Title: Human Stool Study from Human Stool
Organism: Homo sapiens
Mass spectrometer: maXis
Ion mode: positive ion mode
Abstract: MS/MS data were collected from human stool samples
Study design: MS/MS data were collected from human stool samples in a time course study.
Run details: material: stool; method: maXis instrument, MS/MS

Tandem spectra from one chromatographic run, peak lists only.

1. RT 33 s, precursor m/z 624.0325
(289.9430,14)  (291.9380,13)
(331.9532,17)  (351.9615,18)
(353.9528,11)  (393.9699,43)
(413.9764,19)  (415.9722,17)
(455.9850,35)  (457.9831,15)
(475.9928,35)  (477.9898,47)
(540.0057,132)  (541.0065,25)
(558.0157,47)  (622.0287,999)
(624.0320,24)

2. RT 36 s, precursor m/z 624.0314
(289.9424,11)  (329.9570,12)
(331.9536,17)  (351.9580,17)
(393.9677,40)  (413.9753,20)
(415.9728,22)  (455.9854,30)
(457.9795,10)  (475.9941,38)
(477.9896,54)  (540.0051,127)
(541.0060,17)  (558.0160,49)
(622.0294,999)  (624.0325,26)

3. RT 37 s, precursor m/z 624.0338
(289.9430,13)  (309.9484,11)
(331.9518,31)  (351.9590,18)
(353.9572,11)  (373.9646,15)
(393.9690,32)  (413.9761,22)
(415.9713,22)  (455.9867,32)
(457.9827,18)  (475.9941,34)
(477.9888,69)  (540.0055,174)
(541.0086,19)  (558.0136,56)
(622.0288,999)  (624.0350,32)

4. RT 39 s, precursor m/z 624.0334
(289.9436,14)  (290.9228,12)
(331.9529,33)  (333.9485,11)
(349.9624,12)  (351.9591,14)
(393.9695,47)  (413.9769,35)
(415.9707,29)  (455.9865,40)
(457.9837,15)  (475.9937,39)
(477.9873,67)  (478.9857,10)
(540.0057,137)  (541.0043,13)
(558.0151,52)  (622.0287,999)
(624.0317,30)

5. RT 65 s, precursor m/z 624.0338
(287.9465,10)  (331.9525,20)
(351.9576,18)  (393.9687,31)
(413.9745,20)  (415.9726,23)
(455.9882,37)  (457.9834,11)
(475.9925,31)  (477.9884,49)
(540.0048,139)  (541.0081,17)
(558.0150,37)  (622.0289,999)
(624.0320,28)

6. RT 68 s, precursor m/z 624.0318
(289.9418,11)  (309.9510,10)
(311.9454,11)  (329.9580,12)
(331.9521,19)  (333.9495,12)
(349.9647,11)  (351.9578,16)
(393.9693,38)  (395.9632,13)
(413.9761,28)  (415.9727,16)
(455.9853,40)  (475.9931,41)
(477.9875,67)  (540.0052,143)
(541.0103,22)  (558.0171,56)
(622.0289,999)  (624.0337,22)

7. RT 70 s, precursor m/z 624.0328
(269.9359,14)  (289.9425,14)
(331.9537,19)  (351.9599,15)
(353.9543,10)  (393.9698,25)
(413.9758,23)  (415.9725,32)
(455.9861,32)  (475.9927,25)
(477.9891,61)  (540.0046,140)
(541.0109,15)  (558.0141,45)
(622.0286,999)  (624.0342,24)

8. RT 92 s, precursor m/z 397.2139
(51.9189,79)  (100.9658,83)
(112.8718,80)  (115.9584,144)
(126.0900,125)  (127.0987,88)
(140.9966,99)  (181.8684,80)
(185.0075,87)  (187.0329,80)
(191.9496,80)  (197.0335,87)
(198.0896,107)  (212.0889,92)
(212.1094,190)  (213.1103,81)
(214.9104,87)  (217.9312,100)
(219.1036,85)  (226.9760,81)
(234.9265,80)  (245.9290,172)
(246.9088,92)  (254.1228,143)
(257.0996,83)  (261.0165,84)
(272.1271,999)  (273.1287,122)
(285.8997,98)  (295.9759,92)
(305.9587,81)  (332.9394,88)
(336.2044,83)  (341.2465,84)
(384.1908,81)  (397.2191,85)

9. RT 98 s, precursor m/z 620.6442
(208.9654,32)  (229.9227,30)
(245.9353,46)  (247.9325,37)
(248.9793,40)  (269.9385,53)
(274.9333,42)  (288.9310,32)
(289.9449,75)  (290.0055,34)
(290.9297,33)  (291.9355,42)
(311.9489,32)  (329.9565,56)
(331.9544,80)  (349.9633,40)
(351.9605,88)  (353.9545,69)
(373.9639,42)  (393.9676,194)
(411.9794,49)  (413.9778,104)
(414.9845,29)  (415.9733,136)
(416.9592,45)  (455.9890,172)
(456.0472,35)  (457.9789,46)
(475.9907,301)  (477.9885,256)
(478.9857,39)  (494.0030,37)
(496.0012,37)  (540.0056,999)
(541.0078,148)  (558.0148,227)

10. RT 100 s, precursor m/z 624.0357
(125.9933,11)  (269.9372,16)
(289.9413,17)  (331.9526,21)
(351.9599,15)  (353.9577,12)
(393.9706,31)  (395.9672,11)
(413.9757,23)  (415.9714,29)
(455.9893,27)  (457.9796,10)
(475.9935,34)  (477.9877,56)
(540.0045,133)  (541.0096,22)
(558.0161,44)  (622.0292,999)
(624.0306,39)

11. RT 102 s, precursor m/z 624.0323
(125.9914,11)  (287.9461,19)
(289.9420,14)  (291.9363,10)
(311.9467,11)  (329.9572,10)
(331.9522,22)  (333.9483,17)
(351.9589,16)  (393.9704,47)
(395.9649,11)  (413.9764,27)
(415.9719,21)  (455.9865,30)
(457.9802,15)  (475.9930,45)
(477.9898,64)  (478.9880,13)
(540.0050,139)  (541.0052,17)
(558.0146,63)  (559.0161,10)
(622.0291,999)  (624.0336,31)

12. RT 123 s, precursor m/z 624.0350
(245.9382,10)  (289.9443,13)
(329.9594,14)  (331.9527,25)
(351.9590,17)  (373.9650,11)
(393.9692,44)  (395.9667,12)
(413.9749,32)  (415.9715,20)
(455.9878,32)  (457.9801,10)
(475.9940,31)  (477.9879,59)
(478.9850,12)  (540.0043,145)
(540.0812,10)  (541.0100,17)
(558.0154,46)  (622.0290,999)
(624.0347,25)

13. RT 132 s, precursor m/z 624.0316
(289.9427,13)  (331.9533,29)
(351.9597,19)  (353.9541,10)
(373.9619,14)  (393.9698,31)
(413.9761,22)  (415.9729,27)
(455.9863,27)  (475.9920,26)
(477.9871,56)  (540.0068,159)
(541.0084,24)  (558.0153,31)
(622.0295,999)  (624.0327,31)

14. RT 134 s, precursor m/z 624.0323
(287.9474,12)  (289.9409,11)
(331.9521,17)  (351.9602,19)
(353.9543,13)  (393.9696,34)
(413.9765,27)  (415.9732,23)
(455.9879,39)  (457.9837,12)
(475.9919,54)  (477.9893,43)
(540.0052,142)  (541.0090,34)
(558.0132,60)  (559.0154,15)
(622.0283,999)  (624.0318,25)

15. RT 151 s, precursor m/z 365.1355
(95.0144,96)  (103.0557,81)
(122.9647,96)  (129.9900,76)
(131.0414,84)  (131.0824,93)
(137.1011,79)  (141.0226,75)
(147.9680,68)  (154.0228,82)
(157.0147,68)  (163.0727,91)
(165.8840,79)  (169.0247,85)
(171.9888,70)  (172.0383,93)
(174.9865,93)  (185.0102,70)
(186.0092,68)  (186.1149,89)
(187.0241,100)  (200.8887,79)
(203.0242,79)  (203.1838,89)
(226.9969,70)  (227.1785,79)
(243.0987,120)  (243.8480,68)
(267.9341,87)  (300.1591,77)
(323.1967,90)  (325.2068,129)
(327.1650,79)  (348.2245,74)
(363.3221,86)  (365.1342,999)

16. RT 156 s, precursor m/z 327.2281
(95.0899,84)  (99.0416,79)
(103.0778,75)  (111.0839,73)
(140.9877,83)  (149.0219,84)
(150.0292,67)  (162.9708,71)
(164.1171,70)  (167.1433,65)
(169.1021,68)  (175.1458,67)
(178.0605,70)  (179.1097,65)
(183.1654,71)  (187.1112,72)
(189.1589,69)  (190.9950,142)
(196.9739,105)  (210.1492,70)
(214.9890,112)  (215.8863,104)
(220.8702,70)  (228.9055,73)
(229.1552,65)  (230.8524,71)
(235.8961,115)  (239.1526,69)
(247.8246,76)  (256.8921,71)
(261.8938,142)  (266.1961,72)
(308.2282,69)  (311.2032,71)
(325.2133,327)  (327.2287,999)

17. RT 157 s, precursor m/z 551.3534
(125.1343,34)  (146.1601,33)
(156.0746,49)  (171.0620,32)
(199.0920,48)  (200.1062,32)
(201.1113,38)  (212.1104,41)
(215.0532,31)  (245.1301,30)
(249.0985,33)  (263.1177,35)
(264.2733,29)  (269.1028,31)
(272.2494,30)  (273.0995,32)
(275.2191,38)  (277.2118,57)
(287.1681,32)  (296.0544,41)
(301.1401,46)  (322.9504,34)
(323.2113,29)  (323.2528,51)
(327.2276,40)  (328.2445,33)
(337.1343,33)  (339.0934,30)
(347.8314,31)  (353.0707,30)
(360.2368,33)  (422.7616,41)
(425.2215,33)  (466.2582,34)
(493.2758,31)  (551.3536,999)

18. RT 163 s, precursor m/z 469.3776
(128.9790,95)  (133.0851,101)
(162.0206,81)  (162.9936,80)
(163.1560,68)  (190.0075,65)
(194.0317,64)  (223.0313,82)
(231.0610,94)  (234.0286,81)
(239.1568,64)  (241.0717,71)
(242.9270,71)  (249.0907,73)
(249.9573,73)  (252.0641,64)
(263.0565,67)  (269.0840,63)
(270.2427,70)  (287.1750,297)
(288.1793,114)  (296.3316,67)
(309.1379,81)  (314.9632,78)
(317.1648,86)  (324.7570,71)
(327.2167,106)  (335.1919,67)
(357.1913,96)  (359.1739,66)
(375.1741,65)  (377.1789,65)
(425.1397,77)  (426.3045,78)
(467.5416,75)  (469.3792,999)

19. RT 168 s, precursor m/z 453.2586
(109.0569,125)  (118.9944,88)
(140.0681,105)  (146.0039,105)
(146.0711,88)  (171.0437,107)
(180.0580,88)  (185.9256,103)
(187.0325,103)  (211.0868,105)
(216.1418,97)  (224.0565,95)
(228.9085,100)  (245.0070,117)
(256.0210,92)  (257.0876,88)
(263.1337,102)  (286.9592,92)
(301.1723,90)  (308.2366,93)
(313.2508,105)  (328.1471,135)
(333.0733,95)  (341.3518,90)
(371.1075,98)  (371.1621,128)
(383.2171,95)  (409.2651,120)
(413.2114,125)  (413.2649,95)
(416.3163,112)  (436.3687,105)
(451.2144,138)  (451.2674,117)
(451.4747,103)  (453.2597,999)

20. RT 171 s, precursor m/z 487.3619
(117.9905,50)  (149.0208,55)
(153.0449,47)  (156.9873,49)
(162.9884,53)  (184.0219,43)
(185.0074,52)  (205.1938,50)
(216.9111,43)  (220.9079,43)
(260.0891,55)  (265.1788,50)
(273.1587,58)  (287.1748,46)
(305.1673,77)  (305.2393,70)
(313.0751,47)  (325.2084,57)
(327.1506,59)  (327.2220,57)
(337.1562,60)  (338.1497,43)
(345.1636,110)  (351.2537,50)
(359.2255,55)  (361.2751,47)
(369.1382,45)  (398.3488,43)
(417.3148,43)  (424.7379,43)
(444.2479,44)  (447.3578,43)
(461.3011,46)  (485.2451,52)
(485.3425,87)  (487.3580,999)

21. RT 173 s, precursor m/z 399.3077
(97.1008,86)  (98.9625,122)
(108.0463,109)  (115.9656,92)
(130.0104,87)  (137.0639,97)
(143.0076,139)  (144.0936,85)
(145.0190,109)  (149.0581,92)
(155.0160,87)  (157.9826,101)
(158.8207,100)  (163.1839,100)
(175.0155,91)  (175.9924,86)
(183.0444,85)  (202.0426,97)
(207.9708,98)  (229.1854,89)
(263.0178,101)  (271.0871,87)
(272.1240,100)  (294.7869,91)
(319.0721,94)  (319.9782,92)
(326.9853,91)  (328.1581,98)
(335.8217,85)  (353.2164,86)
(357.1369,89)  (361.7627,115)
(379.3122,110)  (380.3182,113)
(396.4025,97)  (399.3061,999)

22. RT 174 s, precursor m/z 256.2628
(86.9935,92)  (102.0967,189)
(115.9641,194)  (117.9603,94)
(120.0781,95)  (133.0882,129)
(135.0976,92)  (139.0069,105)
(139.9718,94)  (140.9943,94)
(145.0065,92)  (146.1001,105)
(147.0940,103)  (150.9692,134)
(153.9414,89)  (159.1565,90)
(160.9747,102)  (170.0976,107)
(172.9573,116)  (174.8623,107)
(179.9488,107)  (182.0588,119)
(184.1325,94)  (184.9509,107)
(185.0150,139)  (186.0228,98)
(189.0032,90)  (193.8822,100)
(202.8691,116)  (207.8820,108)
(215.8880,129)  (230.8932,111)
(240.1898,92)  (241.1581,102)
(246.8932,90)  (256.2630,999)

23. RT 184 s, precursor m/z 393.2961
(116.9866,100)  (123.0023,82)
(132.0044,64)  (132.9828,61)
(133.0837,58)  (134.1019,71)
(143.0006,91)  (149.0231,999)
(150.0279,209)  (156.9863,110)
(157.0174,80)  (158.9938,85)
(165.0242,89)  (167.0341,126)
(172.9911,62)  (173.0111,174)
(174.0178,64)  (181.0508,66)
(185.0042,114)  (187.0287,63)
(189.0047,116)  (195.0651,107)
(195.1438,71)  (199.0009,120)
(199.0263,81)  (203.0134,72)
(213.0410,61)  (227.0541,64)
(229.0473,110)  (235.9606,76)
(253.0658,91)  (271.1194,89)
(313.1740,98)  (323.2675,64)
(345.1936,67)  (393.2977,67)

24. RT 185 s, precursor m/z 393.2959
(110.0536,85)  (112.9945,86)
(116.9821,163)  (130.9978,117)
(134.0923,100)  (136.0119,83)
(139.0070,122)  (145.0157,127)
(148.9927,78)  (149.0234,999)
(150.0244,271)  (155.0385,102)
(156.9746,107)  (158.9939,127)
(159.0193,80)  (167.0331,171)
(170.9946,241)  (171.0648,85)
(173.0127,122)  (174.9908,119)
(181.0490,110)  (184.9885,80)
(185.0099,152)  (189.0065,256)
(199.0007,127)  (199.0259,108)
(209.0822,160)  (213.0120,110)
(213.0439,93)  (255.0936,91)
(256.0914,78)  (256.2950,85)
(313.1665,204)  (318.1429,132)
(325.1562,76)  (329.1927,82)

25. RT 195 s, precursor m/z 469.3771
(118.9816,100)  (131.0029,130)
(144.0174,112)  (147.9960,117)
(155.0137,141)  (156.9800,99)
(157.9902,107)  (158.0202,102)
(158.9937,117)  (162.9102,92)
(177.1627,107)  (185.0095,182)
(187.0056,107)  (213.0120,112)
(213.0903,105)  (221.0618,90)
(238.1703,89)  (254.1705,97)
(258.0259,90)  (269.0972,89)
(277.9733,99)  (286.0983,89)
(287.1801,434)  (287.9808,102)
(288.1697,92)  (302.9416,107)
(312.9524,94)  (323.1366,92)
(338.1684,90)  (343.0512,110)
(345.8882,89)  (374.2163,99)
(379.2977,97)  (467.2722,92)
(467.5278,100)  (469.3763,999)

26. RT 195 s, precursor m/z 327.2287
(97.0108,120)  (115.9656,226)
(116.9719,200)  (117.9777,113)
(118.9659,268)  (124.0915,124)
(126.9657,172)  (140.0025,120)
(192.8726,164)  (202.8673,176)
(204.8638,125)  (210.8813,148)
(212.8759,165)  (215.8910,371)
(217.8830,146)  (219.9343,150)
(220.8678,275)  (221.8930,110)
(228.8985,197)  (230.8837,129)
(231.8855,160)  (232.8593,113)
(233.8968,292)  (234.9023,118)
(236.8899,110)  (238.8815,205)
(240.8751,275)  (243.8844,289)
(246.9028,113)  (251.9131,136)
(254.9951,148)  (256.8893,176)
(261.8949,291)  (263.8925,158)
(325.2211,118)  (327.2281,999)

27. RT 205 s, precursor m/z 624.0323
(125.9914,11)  (182.9664,11)
(274.9314,15)  (285.9542,13)
(287.9496,16)  (289.9426,13)
(290.0037,12)  (292.9261,12)
(329.9591,10)  (331.9507,13)
(333.9441,14)  (351.9607,14)
(353.9534,15)  (371.9673,13)
(391.9690,11)  (393.9696,36)
(395.9693,15)  (413.9754,35)
(415.9733,18)  (455.9877,28)
(457.9846,16)  (475.9935,26)
(477.9890,71)  (540.0062,143)
(541.0115,21)  (558.0161,57)
(622.0291,999)  (624.0324,44)

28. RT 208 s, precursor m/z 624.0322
(186.9614,10)  (243.9399,10)
(267.9394,11)  (287.9481,16)
(289.9427,21)  (291.9395,12)
(331.9550,24)  (351.9622,18)
(373.9614,13)  (393.9721,26)
(413.9752,23)  (415.9706,28)
(455.9891,39)  (457.9809,16)
(475.9944,25)  (477.9906,59)
(478.9832,18)  (540.0060,164)
(541.0092,21)  (558.0135,58)
(622.0296,999)  (624.0333,39)

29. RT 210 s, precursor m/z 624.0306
(269.9392,11)  (269.9998,13)
(274.9297,11)  (287.9448,17)
(289.9426,21)  (309.9497,15)
(311.9449,10)  (329.9571,15)
(331.9523,16)  (351.9580,15)
(371.9683,15)  (393.9711,47)
(395.9622,23)  (413.9767,33)
(415.9740,23)  (418.9637,11)
(455.9868,36)  (475.9936,44)
(477.9914,49)  (540.0040,167)
(541.0062,21)  (558.0189,39)
(559.0192,16)  (622.0292,999)
(624.0341,30)

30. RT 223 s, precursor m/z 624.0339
(206.9666,10)  (245.9339,16)
(291.9397,10)  (331.9547,26)
(351.9590,14)  (393.9712,32)
(395.9663,12)  (413.9790,25)
(415.9749,21)  (455.9877,25)
(457.9786,10)  (475.9943,35)
(477.9881,57)  (540.0058,149)
(541.0090,19)  (558.0154,47)
(622.0297,999)  (624.0315,23)
